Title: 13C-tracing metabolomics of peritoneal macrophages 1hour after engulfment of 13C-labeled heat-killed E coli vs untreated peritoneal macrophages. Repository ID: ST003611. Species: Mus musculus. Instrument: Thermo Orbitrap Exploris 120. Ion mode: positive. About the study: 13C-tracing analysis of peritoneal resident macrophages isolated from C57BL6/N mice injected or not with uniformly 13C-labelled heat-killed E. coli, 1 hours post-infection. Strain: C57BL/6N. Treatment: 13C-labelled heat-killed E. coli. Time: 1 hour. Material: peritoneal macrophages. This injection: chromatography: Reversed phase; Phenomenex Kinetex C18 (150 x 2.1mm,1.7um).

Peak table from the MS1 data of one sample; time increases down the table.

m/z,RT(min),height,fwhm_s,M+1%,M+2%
599.002,0.58,3.6e5,1,-,-
200.041,0.58,3.3e5,2,-,-
666.989,0.58,3.3e5,1,-,-
381.023,0.58,3.3e5,1,-,-
516.998,0.58,3.2e5,2,-,-
449.011,0.58,3.1e5,2,-,-
560.872,0.58,2.9e5,1,-,-
182.078,0.58,2.9e5,2,-,-
219.083,0.58,2.7e5,2,-,-
440.869,0.58,2.6e5,1,-,-
652.973,0.58,2.5e5,1,-,-
584.986,0.58,2.5e5,2,-,-
181.139,0.58,2.4e5,3,-,-
734.976,0.58,2.4e5,1,-,-
197.097,0.58,2.4e5,1,-,-
628.859,0.58,2.3e5,1,-,-
684.926,0.58,2.3e5,1,-,-
696.846,0.58,2.2e5,1,-,-
508.857,0.58,2.1e5,2,-,-
616.939,0.58,2.0e5,1,-,-
726.907,0.58,1.6e5,1,-,-
752.914,0.58,1.6e5,1,-,-
764.834,0.58,1.5e5,1,-,-
333.072,0.58,1.4e5,1,-,-
832.822,0.58,1.3e5,1,-,-
644.832,0.58,1.2e5,1,-,-
318.053,0.58,1.1e5,1,-,-
748.857,0.58,9.8e4,1,-,-
265.084,0.58,9.4e4,1,-,-
900.809,0.58,8.2e4,1,-,-
180.136,0.58,6.5e4,2,-,-
600.883,0.58,1.3e6,1,-,-
703.365,0.58,5.2e5,1,-,-
737.359,0.58,4.3e5,1,-,-
839.340,0.58,3.6e5,1,-,-
246.181,0.58,2.1e5,2,-,-
802.964,0.58,2.0e5,1,-,-
775.829,0.58,1.9e5,1,-,-
673.848,0.58,1.9e5,1,-,-
720.961,0.58,1.8e5,1,-,-
760.901,0.58,1.8e5,1,-,-
198.190,0.58,1.7e5,2,-,-
336.016,0.58,1.7e5,2,-,-
576.845,0.58,1.6e5,1,-,-
207.051,0.58,1.4e5,2,-,-
809.823,0.58,1.4e5,1,-,-
870.952,0.58,1.4e5,1,-,-
677.918,0.58,1.4e5,1,-,-
767.842,0.58,1.3e5,1,-,-
719.899,0.58,1.3e5,1,-,-
293.209,0.58,1.3e5,2,-,-
355.058,0.58,1.2e5,1,-,-
788.948,0.58,1.2e5,1,-,-
643.925,0.58,1.2e5,1,-,-
160.968,0.58,1.1e5,1,-,-
711.912,0.58,1.1e5,1,-,-
753.893,0.58,1.0e5,1,-,-
287.070,0.58,9.6e4,1,-,-
835.830,0.58,9.2e4,1,-,-
209.078,0.58,8.0e4,1,-,-
202.078,0.59,1.3e6,22,-,-
922.800,0.59,1.3e6,1,-,-
846.825,0.59,1.3e6,1,-,-
880.819,0.59,1.1e6,1,-,-
106.951,0.59,1.1e6,2,-,-
752.832,0.59,1.0e6,1,-,-
684.844,0.59,1.0e6,1,-,-
258.899,0.59,9.8e5,1,-,-
872.832,0.59,9.8e5,1,-,-
820.819,0.59,9.0e5,1,-,-
914.813,0.59,7.8e5,1,-,-
608.869,0.59,6.2e5,1,-,-
888.806,0.59,5.9e5,1,-,-
974.814,0.59,5.9e5,1,-,-
745.346,0.59,5.7e5,1,51,-
462.862,0.59,5.6e5,1,-,-
948.807,0.59,5.6e5,1,-,-
394.874,0.59,5.3e5,1,-,-
940.820,0.59,5.3e5,1,-,-
70.542,0.59,4.8e5,1,-,-
669.372,0.59,4.8e5,1,53,-
734.812,0.59,4.7e5,1,-,-
771.353,0.59,4.6e5,1,-,-
598.837,0.59,4.6e5,1,-,-
530.849,0.59,4.6e5,1,-,-
122.925,0.59,4.5e5,1,-,-
813.333,0.59,4.5e5,1,-,-
326.887,0.59,4.5e5,1,-,-
78.096,0.59,4.4e5,1,-,-
779.340,0.59,4.2e5,1,67,-
794.812,0.59,4.2e5,1,-,-
711.352,0.59,4.1e5,1,82,-
802.800,0.59,3.9e5,1,-,-
847.328,0.59,3.9e5,1,-,-
726.825,0.59,3.8e5,1,-,-
677.358,0.59,3.6e5,1,83,-
635.378,0.59,3.4e5,1,-,-
956.794,0.59,3.3e5,1,-,-
805.346,0.59,3.2e5,1,-,-
873.334,0.59,3.0e5,1,-,-
85.651,0.59,3.0e5,1,-,-
870.787,0.59,2.7e5,1,-,-
915.315,0.59,2.7e5,1,-,-
265.112,0.59,2.6e5,1,-,-
197.101,0.59,2.6e5,2,-,-
907.328,0.59,2.4e5,1,162,-
821.321,0.59,2.3e5,1,-,-
601.384,0.59,2.3e5,1,-,-
93.205,0.59,2.1e5,1,-,-
658.837,0.59,1.8e5,1,-,-
964.782,0.59,1.5e5,1,-,-
240.132,0.59,1.4e5,2,-,-
658.920,0.59,1.4e5,1,-,-
260.197,0.59,1.3e5,1,-,-
268.163,0.59,8.6e4,1,-,-
270.142,0.59,8.3e4,2,-,-
76.094,0.59,8.0e4,1,-,-
411.013,0.59,6.2e4,1,-,-
351.057,0.59,1.2e6,1,-,-
425.215,0.59,1.1e6,2,23,-
144.063,0.59,1.0e6,1,-,-
419.045,0.59,9.7e5,1,-,-
666.824,0.59,4.6e5,1,-,-
828.807,0.59,3.8e5,1,-,-
123.594,0.59,3.6e5,1,-,-
365.193,0.59,3.6e5,2,18,-
441.189,0.59,2.8e5,2,-,-
312.911,0.59,2.0e5,1,-,-
193.131,0.59,9.6e4,2,-,-
185.115,0.59,8.4e4,2,-,-
218.920,0.60,1.2e6,1,-,-
122.081,0.60,9.6e5,2,-,-
277.062,0.60,6.4e5,2,-,-
299.044,0.60,5.6e5,1,-,-
276.167,0.60,2.7e5,1,-,-
96.922,0.60,1.1e6,1,-,-
206.894,0.60,9.9e5,1,-,-
106.050,0.60,9.7e5,1,-,-
133.061,0.60,8.7e5,1,-,-
177.025,0.60,8.5e5,1,-,-
155.043,0.60,7.2e5,1,-,-
150.014,0.60,6.9e5,1,-,-
206.055,0.60,6.9e5,1,-,-
208.891,0.60,5.8e5,1,-,-
341.028,0.60,5.0e5,1,-,-
164.008,0.60,4.6e5,1,-,-
185.990,0.60,4.4e5,1,-,-
207.972,0.60,3.8e5,1,-,-
199.991,0.60,3.5e5,1,-,-
164.128,0.60,2.7e5,1,-,-
207.014,0.60,2.1e5,1,-,-
305.001,0.60,2.1e5,2,-,-
234.108,0.60,1.9e5,1,-,-
343.025,0.60,1.9e5,2,-,-
76.039,0.60,1.7e5,2,-,-
276.155,0.60,1.6e5,1,-,-
137.074,0.60,1.5e5,1,-,-
274.990,0.60,1.1e5,2,-,-
109.060,0.60,1.1e5,1,-,-
193.082,0.60,1.1e5,2,-,-
198.126,0.60,7.9e4,3,-,-
82.945,0.61,1.3e6,1,-,-
90.055,0.61,1.3e6,1,10,-
256.821,0.61,1.2e6,1,-,-
178.009,0.61,1.0e6,1,-,-
254.824,0.61,7.8e5,1,-,-
222.889,0.61,5.9e5,1,-,-
105.111,0.61,5.4e5,1,-,-
314.779,0.61,5.4e5,1,-,-
138.907,0.61,5.3e5,1,-,-
258.818,0.61,5.2e5,1,-,-
198.862,0.61,4.8e5,1,-,-
196.865,0.61,4.6e5,1,-,-
140.904,0.61,3.8e5,1,-,-
227.944,0.61,3.8e5,1,-,-
280.847,0.61,3.5e5,1,-,-
257.949,0.61,3.3e5,1,-,-
185.960,0.61,3.3e5,1,-,-
142.026,0.61,3.2e5,2,-,-
164.029,0.61,3.2e5,1,-,-
312.782,0.61,3.0e5,1,-,-
285.903,0.61,2.8e5,1,-,-
138.058,0.61,2.7e5,2,-,-
98.919,0.61,2.4e5,1,-,-
86.060,0.61,2.3e5,1,-,-
282.844,0.61,2.3e5,1,-,-
287.900,0.61,2.0e5,1,-,-
207.097,0.61,1.9e5,1,-,-
338.806,0.61,1.7e5,1,-,-
238.863,0.61,1.7e5,1,-,-
258.865,0.61,1.7e5,1,-,-
152.032,0.61,1.7e5,2,-,-
214.969,0.61,1.6e5,2,-,-
152.093,0.61,1.5e5,1,-,-
273.962,0.61,1.4e5,1,-,-
180.015,0.61,1.2e5,1,-,-
182.022,0.61,1.2e5,2,-,-
193.983,0.61,1.1e5,1,-,-
229.080,0.61,9.6e4,1,-,-
130.050,0.61,1.1e6,2,10,-
